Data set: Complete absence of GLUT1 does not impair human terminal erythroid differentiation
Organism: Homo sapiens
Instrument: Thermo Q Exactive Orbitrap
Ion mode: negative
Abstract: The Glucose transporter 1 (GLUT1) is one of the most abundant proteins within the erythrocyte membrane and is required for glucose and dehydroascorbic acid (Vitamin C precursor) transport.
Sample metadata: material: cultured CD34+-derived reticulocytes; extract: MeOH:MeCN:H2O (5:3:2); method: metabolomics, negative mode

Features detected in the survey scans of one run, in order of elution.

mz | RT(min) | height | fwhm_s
261.0255 | 2.94 | 1.3e4 | 4
207.1050 | 2.94 | 1.1e4 | 17
79.9558 | 2.94 | 8.8e3 | 9
561.4371 | 2.95 | 9.4e3 | 5
571.1106 | 2.95 | 5.4e3 | 5
150.8883 | 2.95 | 5.3e4 | 5
110.9985 | 2.95 | 2.3e4 | 46
131.9888 | 2.95 | 2.2e4 | 15
152.8853 | 2.95 | 1.9e4 | 6
195.9049 | 2.95 | 1.7e4 | 3
215.0320 | 2.95 | 1.6e4 | 5
279.1631 | 2.95 | 1.4e4 | 5
192.9256 | 2.95 | 1.0e4 | 4
221.0812 | 2.95 | 1.0e4 | 15
337.2054 | 2.95 | 9.9e3 | 6
131.0335 | 2.95 | 9.2e3 | 7
152.0010 | 2.95 | 9.1e3 | 2
136.9631 | 2.95 | 8.4e3 | 4
403.3093 | 2.96 | 1.8e4 | 2
135.9437 | 2.96 | 6.3e3 | 3
273.0977 | 2.97 | 5.9e3 | 3
611.5437 | 2.98 | 4.8e4 | 2
363.1851 | 2.98 | 8.6e3 | 10
219.0869 | 2.98 | 4.9e3 | 4
381.1739 | 2.98 | 1.3e4 | 2
327.2539 | 2.98 | 1.0e4 | 4
573.3101 | 2.99 | 7.2e3 | 3
241.1440 | 2.99 | 5.8e3 | 3
455.2655 | 3.00 | 1.5e4 | 2
491.2413 | 3.00 | 1.4e4 | 2
161.0443 | 3.00 | 9.1e3 | 13
171.0652 | 3.00 | 9.0e3 | 15
461.3484 | 3.00 | 8.2e3 | 3
97.0643 | 3.00 | 7.9e3 | 9
126.9035 | 3.01 | 1.6e4 | 21
253.0929 | 3.01 | 1.1e4 | 11
113.0593 | 3.01 | 9.8e3 | 24
431.2178 | 3.01 | 9.1e3 | 3
525.3099 | 3.01 | 6.0e3 | 3
224.0315 | 3.02 | 8.0e3 | 6
217.1074 | 3.02 | 5.6e3 | 3
705.4788 | 3.02 | 1.1e4 | 8
745.1378 | 3.02 | 1.1e4 | 17
549.3828 | 3.02 | 8.2e3 | 9
168.0291 | 3.02 | 8.1e3 | 8
687.4747 | 3.02 | 8.0e3 | 5
619.4833 | 3.02 | 7.7e3 | 13
127.0750 | 3.02 | 7.5e3 | 9
722.9720 | 3.02 | 6.8e3 | 7
128.9315 | 3.02 | 6.7e3 | 7
536.4068 | 3.03 | 1.7e4 | 15
720.4981 | 3.03 | 1.5e4 | 13
672.4528 | 3.03 | 1.1e4 | 11
307.2641 | 3.04 | 4.2e4 | 4
267.2327 | 3.04 | 2.4e4 | 3
752.5221 | 3.04 | 1.1e4 | 28
243.1597 | 3.04 | 9.6e3 | 15
99.0435 | 3.04 | 9.4e3 | 28
407.2652 | 3.04 | 8.0e3 | 6
227.0143 | 3.04 | 7.8e3 | 23
140.0339 | 3.04 | 6.7e3 | 3
173.0628 | 3.04 | 6.4e3 | 7
212.9984 | 3.04 | 1.1e4 | 39
99.0072 | 3.04 | 6.7e3 | 7
103.0385 | 3.05 | 8.8e3 | 11
561.4370 | 3.05 | 8.2e3 | 6
113.0229 | 3.05 | 7.0e3 | 6
255.0874 | 3.05 | 6.3e3 | 4
475.3902 | 3.06 | 1.2e4 | 7
159.0287 | 3.06 | 8.5e3 | 14
369.2584 | 3.06 | 7.2e3 | 4
645.1300 | 3.06 | 6.1e4 | 2
297.0468 | 3.06 | 4.3e4 | 3
314.0776 | 3.06 | 3.8e4 | 2
315.0750 | 3.06 | 2.4e4 | 2
167.0365 | 3.06 | 2.3e4 | 3
613.5590 | 3.06 | 7.6e3 | 9
805.5780 | 3.07 | 1.2e4 | 12
392.3196 | 3.07 | 9.7e3 | 12
166.0134 | 3.07 | 8.3e3 | 20
271.1186 | 3.07 | 7.9e3 | 10
311.2953 | 3.07 | 7.3e3 | 11
355.2851 | 3.08 | 9.0e3 | 2
405.2861 | 3.08 | 8.5e3 | 16
755.5260 | 3.08 | 6.4e3 | 3
585.3550 | 3.08 | 1.2e4 | 34
692.4710 | 3.08 | 1.0e4 | 4
479.3740 | 3.08 | 1.0e4 | 3
110.8975 | 3.08 | 9.4e3 | 3
367.2151 | 3.08 | 9.2e3 | 18
560.3299 | 3.08 | 8.5e3 | 5
327.1803 | 3.08 | 8.1e3 | 9
130.0495 | 3.08 | 7.9e3 | 9
499.0895 | 3.08 | 7.3e3 | 6
153.0909 | 3.08 | 6.7e3 | 2
126.0182 | 3.08 | 5.6e3 | 3
227.0919 | 3.09 | 6.0e3 | 2
599.5440 | 3.10 | 2.2e4 | 2
535.3512 | 3.10 | 9.9e3 | 32
259.1184 | 3.10 | 8.2e3 | 5
98.9703 | 3.10 | 8.1e3 | 2
366.1652 | 3.10 | 7.4e3 | 7
702.5435 | 3.10 | 7.0e3 | 5
179.9878 | 3.10 | 6.0e3 | 2
158.9742 | 3.11 | 2.2e4 | 23
231.0869 | 3.11 | 1.1e4 | 11
696.4552 | 3.11 | 9.5e3 | 10
568.4942 | 3.11 | 8.2e3 | 3
867.4668 | 3.11 | 6.9e3 | 7
595.3721 | 3.11 | 9.8e3 | 13
155.1065 | 3.11 | 7.7e3 | 17
788.5224 | 3.11 | 6.9e3 | 2
596.3476 | 3.11 | 6.7e3 | 2
213.0761 | 3.11 | 6.5e3 | 5
791.5425 | 3.12 | 1.5e4 | 25
554.4786 | 3.12 | 1.0e4 | 5
611.3288 | 3.12 | 9.5e3 | 22
559.3362 | 3.12 | 6.6e3 | 5
544.4499 | 3.13 | 2.4e4 | 5
433.3319 | 3.13 | 1.2e4 | 3
299.1492 | 3.13 | 7.2e3 | 7
255.0873 | 3.13 | 6.7e3 | 4
227.1283 | 3.13 | 5.5e3 | 5
273.1342 | 3.13 | 1.0e4 | 35
830.5913 | 3.13 | 8.0e3 | 11
337.2052 | 3.13 | 7.0e3 | 9
79.9558 | 3.13 | 6.6e3 | 6
112.0137 | 3.13 | 6.6e3 | 4
170.0447 | 3.13 | 6.2e3 | 4
217.1073 | 3.13 | 5.1e3 | 3
403.3062 | 3.14 | 2.7e4 | 3
395.2743 | 3.14 | 1.6e4 | 2
817.5346 | 3.14 | 8.0e3 | 8
299.2588 | 3.14 | 7.6e3 | 4
841.5773 | 3.14 | 7.2e3 | 4
819.4952 | 3.14 | 6.3e3 | 10
417.3220 | 3.15 | 4.7e4 | 2
367.3578 | 3.15 | 4.6e4 | 6
393.2775 | 3.15 | 4.4e4 | 2
687.4748 | 3.15 | 8.7e3 | 2
341.1956 | 3.15 | 6.3e3 | 4
499.3789 | 3.15 | 2.5e4 | 4
487.4187 | 3.15 | 8.2e3 | 12
125.0593 | 3.15 | 5.7e3 | 6
465.3579 | 3.16 | 1.1e4 | 2
677.4493 | 3.16 | 7.9e3 | 11
136.9631 | 3.16 | 6.6e3 | 4
259.1184 | 3.16 | 5.0e3 | 8
655.4213 | 3.17 | 1.8e4 | 2
479.3738 | 3.17 | 1.4e4 | 2
843.5497 | 3.17 | 8.1e3 | 14
333.2797 | 3.17 | 2.6e4 | 2
599.5439 | 3.17 | 2.4e4 | 2
391.2906 | 3.17 | 5.5e3 | 6
241.1077 | 3.18 | 8.3e3 | 15
116.9710 | 3.18 | 8.2e3 | 9
403.2883 | 3.18 | 7.0e3 | 2
476.3850 | 3.18 | 6.6e3 | 6
79.9558 | 3.18 | 6.4e3 | 5
369.2677 | 3.18 | 6.2e3 | 9
213.0762 | 3.18 | 5.9e3 | 2
709.4628 | 3.19 | 1.2e4 | 13
393.3739 | 3.19 | 1.1e4 | 5
753.5553 | 3.19 | 9.2e3 | 13
297.2795 | 3.19 | 8.9e3 | 4
796.5477 | 3.19 | 8.2e3 | 6
910.4534 | 3.19 | 6.3e3 | 2
797.5532 | 3.19 | 9.5e3 | 8
848.4521 | 3.19 | 9.2e3 | 7
737.4953 | 3.19 | 6.6e3 | 3
116.9613 | 3.19 | 5.4e3 | 4
125.8984 | 3.20 | 8.9e3 | 7
295.2640 | 3.22 | 1.7e4 | 3
240.0809 | 3.22 | 1.1e4 | 9
327.1801 | 3.22 | 8.7e3 | 7
745.5508 | 3.22 | 8.6e3 | 4
118.0283 | 3.22 | 6.1e3 | 4
227.1282 | 3.22 | 4.8e3 | 3
159.0287 | 3.23 | 9.1e3 | 3
596.3474 | 3.23 | 7.7e3 | 3
514.3586 | 3.23 | 6.6e3 | 3
142.9235 | 3.23 | 6.3e3 | 9
142.0496 | 3.24 | 1.2e4 | 67
672.4531 | 3.24 | 8.5e3 | 3
755.5265 | 3.24 | 8.3e3 | 8
257.2393 | 3.24 | 7.3e3 | 3
99.0435 | 3.24 | 7.1e3 | 8
118.8982 | 3.24 | 6.8e3 | 5
578.3460 | 3.25 | 1.8e4 | 9
687.4742 | 3.25 | 8.7e3 | 10
423.0738 | 3.25 | 7.2e3 | 9
175.0422 | 3.25 | 6.5e3 | 6
127.0750 | 3.26 | 7.8e3 | 17
98.9703 | 3.26 | 6.8e3 | 4
112.0024 | 3.26 | 6.3e3 | 2
164.0341 | 3.26 | 6.0e3 | 5
392.3193 | 3.27 | 1.0e4 | 7
144.0653 | 3.27 | 7.6e3 | 5
215.1282 | 3.27 | 5.9e3 | 8
299.1491 | 3.27 | 5.7e3 | 3
